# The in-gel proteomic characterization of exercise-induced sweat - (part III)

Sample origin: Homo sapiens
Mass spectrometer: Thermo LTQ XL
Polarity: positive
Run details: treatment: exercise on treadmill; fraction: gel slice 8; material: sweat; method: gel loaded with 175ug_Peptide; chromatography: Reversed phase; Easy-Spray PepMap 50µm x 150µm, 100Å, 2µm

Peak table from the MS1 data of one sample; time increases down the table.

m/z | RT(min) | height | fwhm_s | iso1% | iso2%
1111.178 | 46.90 | 9.4e3 | 84 | - | -
1115.378 | 46.90 | 8.3e3 | 57 | - | -
971.524 | 46.90 | 7.7e3 | 114 | - | -
1134.334 | 47.06 | 1.1e4 | 56 | - | -
1104.576 | 47.06 | 9.9e3 | 123 | - | -
930.486 | 47.06 | 8.4e3 | 84 | - | -
1205.874 | 47.06 | 6.9e3 | 84 | - | -
381.152 | 47.06 | 6.8e3 | 84 | - | -
1064.561 | 47.22 | 9.8e3 | 140 | - | -
925.484 | 47.22 | 9.8e3 | 95 | - | -
969.581 | 47.22 | 7.2e3 | 133 | - | -
637.350 | 47.22 | 7.2e3 | 123 | - | -
1170.868 | 47.22 | 6.6e3 | 114 | - | -
1126.583 | 47.22 | 6.6e3 | 104 | - | -
1121.980 | 47.38 | 1.1e4 | 159 | - | -
1128.679 | 47.53 | 5.7e3 | 133 | - | -
1114.384 | 47.69 | 1.0e4 | 86 | - | -
1037.542 | 47.69 | 8.0e3 | 76 | - | -
1104.887 | 47.69 | 5.3e3 | 47 | 164 | -
927.153 | 47.84 | 8.8e3 | 133 | - | -
393.298 | 47.84 | 7.5e3 | 142 | - | -
1130.580 | 47.84 | 7.4e3 | 85 | - | -
714.458 | 47.84 | 7.4e3 | 76 | - | -
442.230 | 47.84 | 7.1e3 | 95 | - | -
1428.786 | 47.84 | 6.9e3 | 76 | - | -
1290.633 | 47.84 | 6.6e3 | 85 | - | -
1291.299 | 47.84 | 5.9e3 | 104 | - | -
1102.076 | 47.84 | 5.9e3 | 66 | - | -
1135.086 | 47.99 | 1.0e4 | 38 | - | -
1208.632 | 47.99 | 9.8e3 | 95 | - | -
1197.872 | 47.99 | 5.9e3 | 104 | - | -
1063.568 | 48.15 | 7.3e3 | 67 | - | -
928.320 | 48.32 | 9.8e3 | 67 | - | -
1124.583 | 48.32 | 6.7e3 | 66 | - | -
1179.594 | 48.32 | 6.7e3 | 48 | - | -
930.318 | 48.48 | 7.5e3 | 77 | - | -
895.512 | 48.48 | 7.2e3 | 86 | - | -
359.171 | 48.64 | 8.2e3 | 86 | - | -
1106.080 | 48.64 | 7.8e3 | 48 | - | -
1250.904 | 48.64 | 6.2e3 | 95 | - | -
